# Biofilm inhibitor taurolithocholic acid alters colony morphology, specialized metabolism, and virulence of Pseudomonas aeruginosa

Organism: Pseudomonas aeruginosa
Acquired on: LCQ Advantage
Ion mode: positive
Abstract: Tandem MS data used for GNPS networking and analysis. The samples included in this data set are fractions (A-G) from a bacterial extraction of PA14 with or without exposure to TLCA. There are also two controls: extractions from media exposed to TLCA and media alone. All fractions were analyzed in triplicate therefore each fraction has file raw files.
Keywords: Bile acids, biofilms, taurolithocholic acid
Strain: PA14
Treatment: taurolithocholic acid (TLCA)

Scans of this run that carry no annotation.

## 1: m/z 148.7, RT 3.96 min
58.7 5
89.7 8
101.5 5
116.5 100
120.7 4
129.7 9
130.6 10
134.4 71
148.8 40

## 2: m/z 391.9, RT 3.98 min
112.6 4
148.9 100
150.0 4
166.6 49
244.8 7
260.3 45
278.1 7
278.7 92
279.7 5

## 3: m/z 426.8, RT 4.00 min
198.8 5
210.8 84
211.8 5
216.9 28
296.1 4
307.0 9
308.0 14
313.9 100
320.7 8
391.2 6
403.8 7
409.0 34
426.9 21

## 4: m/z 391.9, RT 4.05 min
148.9 100
166.7 51
260.1 25
260.9 10
278.6 77
279.7 4

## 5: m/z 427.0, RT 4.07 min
182.8 13
210.5 79
216.8 37
308.2 5
313.9 100
352.1 4
391.1 15
408.8 28
426.9 9

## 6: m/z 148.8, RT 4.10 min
72.8 7
84.7 5
102.6 7
115.8 10
116.6 100
120.8 6
130.8 5
133.4 14
134.4 63
138.8 6
148.9 76

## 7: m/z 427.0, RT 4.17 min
182.7 7
210.8 100
216.7 38
281.6 6
307.8 19
313.9 97
320.4 14
350.3 6
391.2 12
397.3 9
398.5 10
409.0 80
426.9 13

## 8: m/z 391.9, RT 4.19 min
112.8 5
148.9 100
166.7 41
245.0 6
260.3 34
278.6 89
279.7 7

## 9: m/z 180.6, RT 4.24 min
54.6 6
83.0 6
122.8 30
148.5 62
161.7 57
162.7 100
166.2 56
179.0 45
180.7 63

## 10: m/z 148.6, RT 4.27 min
67.9 5
92.8 8
105.0 12
112.5 21
116.6 100
120.5 34
129.7 11
130.7 47
134.5 59
135.3 4
137.9 7
138.6 5
145.5 5
148.9 59

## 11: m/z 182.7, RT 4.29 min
126.6 12
154.7 100
182.7 12

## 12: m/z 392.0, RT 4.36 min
112.5 5
148.9 100
149.9 7
166.7 58
167.7 4
244.8 4
260.2 32
277.7 5
278.6 87
279.7 15

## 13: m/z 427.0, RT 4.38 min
182.6 7
210.7 82
216.8 53
277.2 11
295.8 14
314.0 100
369.0 4
381.0 31
382.6 6
391.1 19
413.6 43
418.0 7
426.8 61

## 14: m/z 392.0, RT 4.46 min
148.9 100
149.9 5
166.6 46
260.4 34
278.0 11
278.7 80
279.6 9

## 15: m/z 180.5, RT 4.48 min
86.2 17
104.8 22
122.8 40
148.9 46
151.3 18
153.0 9
162.7 100
165.4 13
166.3 9

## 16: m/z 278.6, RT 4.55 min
148.8 40
166.6 100
204.5 57
232.3 11
245.9 5
246.6 10
249.5 12
260.3 28
262.0 11
276.8 8

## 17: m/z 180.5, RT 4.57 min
104.4 18
122.9 41
134.9 17
147.7 14
149.2 45
150.8 10
151.4 30
152.0 8
161.5 16
162.7 100
164.5 5
165.6 29
166.4 20
180.9 62

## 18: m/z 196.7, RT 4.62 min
163.5 100
164.6 12
169.1 5
178.9 24
181.4 75
182.4 8
196.8 57

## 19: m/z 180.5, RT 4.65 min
96.9 27
104.9 4
108.9 9
122.7 9
124.7 18
138.8 9
148.5 25
149.3 8
150.8 6
162.8 88
166.4 44
180.8 100

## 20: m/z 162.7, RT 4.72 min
82.3 9
88.6 9
104.6 32
106.6 89
116.6 11
118.2 5
118.8 12
133.7 32
134.6 8
136.3 19
144.6 78
145.8 15
147.2 14
148.5 75
160.9 17
162.7 100

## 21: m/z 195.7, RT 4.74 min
72.6 6
119.9 13
132.7 8
159.7 4
160.5 4
161.7 12
162.5 10
163.6 90
166.1 5
171.9 11
176.8 13
178.5 18
180.0 8
181.3 100
195.7 5

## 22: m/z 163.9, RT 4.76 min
104.6 8
105.9 20
106.6 19
107.6 7
117.7 26
120.7 12
131.6 65
133.6 83
145.6 8
146.5 17
149.6 100
163.7 48

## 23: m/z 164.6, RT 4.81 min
101.3 7
104.8 6
119.1 7
120.7 5
131.6 46
132.5 100
133.6 40
136.4 8
145.0 10
145.9 10
146.8 15
149.4 66
150.4 41
164.8 6

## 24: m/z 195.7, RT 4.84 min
94.5 4
137.0 5
150.6 4
162.5 9
163.6 100
174.9 4
179.8 6
180.5 12
181.3 47
186.8 8
195.8 6

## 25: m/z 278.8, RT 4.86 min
130.6 11
136.6 5
148.9 52
166.7 23
204.5 100
229.0 10
243.2 9
246.3 10
259.7 15
260.7 55
278.9 25

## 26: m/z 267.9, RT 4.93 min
144.1 16
181.6 18
229.3 33
231.0 45
232.0 100
236.5 22
237.9 71
242.6 35
249.7 59
250.9 13
252.4 25
259.3 51
267.9 63

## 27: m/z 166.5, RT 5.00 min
104.6 54
106.8 12
108.4 7
119.6 24
120.7 30
134.6 84
138.5 70
148.5 100
151.6 26
152.5 37
166.8 30

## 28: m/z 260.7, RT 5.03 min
97.4 4
135.9 31
140.6 5
146.6 8
147.7 30
178.6 7
182.7 16
186.1 6
215.6 6
216.9 18
231.3 7
232.7 100
242.4 24
251.4 27
260.9 88

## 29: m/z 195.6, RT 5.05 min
83.6 12
119.9 100
130.8 6
133.0 6
148.6 4
161.7 9
163.1 70
163.8 56
166.0 5
176.7 55
178.4 6
179.8 25
180.5 9
181.3 89
187.2 4
193.8 6
195.9 57

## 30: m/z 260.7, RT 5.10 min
85.3 14
106.8 6
127.4 22
135.8 54
153.1 4
154.9 5
168.2 4
173.0 7
178.6 13
182.7 10
183.8 5
184.8 7
185.5 3
198.9 9
204.5 11
215.5 3
232.9 3
241.8 14
242.9 31
245.8 10
246.6 11
250.3 16
261.0 100

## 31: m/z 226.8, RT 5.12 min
96.7 60
98.7 22
113.9 92
123.0 44
142.4 73
176.8 28
180.6 73
194.7 86
207.5 46
208.7 100
209.7 74
210.6 40
211.5 10
212.4 42
227.0 78

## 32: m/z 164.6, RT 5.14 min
88.7 5
105.4 7
119.1 9
120.7 7
131.6 41
132.6 78
133.6 21
146.9 18
149.5 33
150.5 100
164.6 31

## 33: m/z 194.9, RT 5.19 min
92.7 9
126.6 7
132.7 7
161.6 38
162.8 42
166.8 10
175.6 9
176.7 36
179.6 100
180.4 33
194.8 15

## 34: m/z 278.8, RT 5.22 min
148.7 53
166.6 46
203.5 25
204.6 100
210.8 10
216.1 18
223.5 14
234.7 8
250.7 5
264.4 19
275.9 6
278.8 41

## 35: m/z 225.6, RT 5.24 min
108.8 20
120.0 35
128.5 20
145.8 26
148.6 17
151.8 20
163.9 19
164.9 12
178.7 26
179.7 14
180.8 100
196.6 44
206.8 75
208.8 50
210.4 17
225.9 83

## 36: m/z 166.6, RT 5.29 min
104.6 30
106.9 16
108.5 9
119.9 5
120.8 20
124.8 6
133.8 26
134.8 35
138.7 20
146.8 5
148.6 100
151.5 7
152.6 78
166.8 55

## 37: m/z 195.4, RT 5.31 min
88.6 26
119.4 9
132.6 27
136.1 22
161.7 8
162.6 100
163.7 58
166.7 10
167.8 14
176.9 73
177.7 7
178.5 12
180.2 34
181.3 19

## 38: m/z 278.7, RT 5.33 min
146.9 5
148.8 32
150.3 6
166.4 56
204.5 100
236.3 16
242.8 11
260.0 13
260.8 6

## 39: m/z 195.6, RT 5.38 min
83.6 7
86.7 5
119.9 35
150.8 6
161.7 6
162.9 41
163.6 100
176.8 39
180.5 19
181.4 58
195.5 5

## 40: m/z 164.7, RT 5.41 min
89.9 6
94.8 10
104.2 19
106.9 5
109.3 20
120.6 35
131.5 34
132.7 69
133.5 9
134.7 47
136.0 13
136.7 20
146.7 24
149.6 100
150.5 76
161.0 8
162.7 7
164.8 46

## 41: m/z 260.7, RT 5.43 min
135.7 16
146.7 5
196.4 5
231.4 4
232.8 38
240.2 3
242.5 5
243.5 27
246.6 4
251.2 31
260.9 100

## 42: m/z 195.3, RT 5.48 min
98.8 5
134.1 5
134.8 11
138.6 6
148.8 10
153.5 6
161.8 20
162.6 56
164.3 13
166.8 10
176.8 20
177.8 14
179.4 11
180.5 100
181.3 4
185.6 4

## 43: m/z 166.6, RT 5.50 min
80.7 16
94.8 18
104.7 33
122.5 6
134.7 31
138.8 7
148.7 92
151.5 28
152.4 100
166.9 56

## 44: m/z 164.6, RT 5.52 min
104.8 56
107.4 12
117.6 7
119.8 33
120.7 39
131.7 66
132.8 72
133.7 23
136.8 19
145.8 6
149.5 100
150.5 57
164.9 26

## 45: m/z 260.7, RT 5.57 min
85.9 7
135.9 51
146.7 11
154.9 6
211.8 3
214.7 16
215.3 13
228.4 5
232.8 34
242.5 36
244.0 29
260.8 100

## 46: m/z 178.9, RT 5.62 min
84.9 22
104.8 70
118.5 6
134.7 60
145.7 7
146.8 40
149.4 5
150.7 100
155.7 6
160.7 72
163.6 43
164.6 48
178.9 54

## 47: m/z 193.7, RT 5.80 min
161.6 47
167.5 4
176.3 4
178.6 10
179.5 100

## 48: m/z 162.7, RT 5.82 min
88.6 19
89.6 14
104.8 27
106.7 84
107.4 5
118.0 16
118.7 15
126.5 21
130.6 11
131.5 6
134.4 11
143.8 42
147.5 34
148.4 41
162.6 100

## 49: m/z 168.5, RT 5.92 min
80.6 8
94.7 10
105.8 4
106.9 6
108.8 43
110.9 9
120.7 7
122.7 53
124.2 18
127.0 19
140.7 22
148.6 13
149.7 50
150.7 63
154.3 100

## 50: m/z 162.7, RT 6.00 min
88.6 17
100.6 6
104.9 13
106.5 35
116.5 6
118.6 39
119.8 22
129.7 9
130.8 52
134.8 25
144.6 61
148.5 29
149.6 5
161.2 12
162.8 100

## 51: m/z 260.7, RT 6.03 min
106.8 5
135.8 4
147.1 6
154.3 4
197.4 12
204.5 9
215.3 7
231.7 7
232.8 81
243.2 39
246.6 17
251.5 21
260.9 100
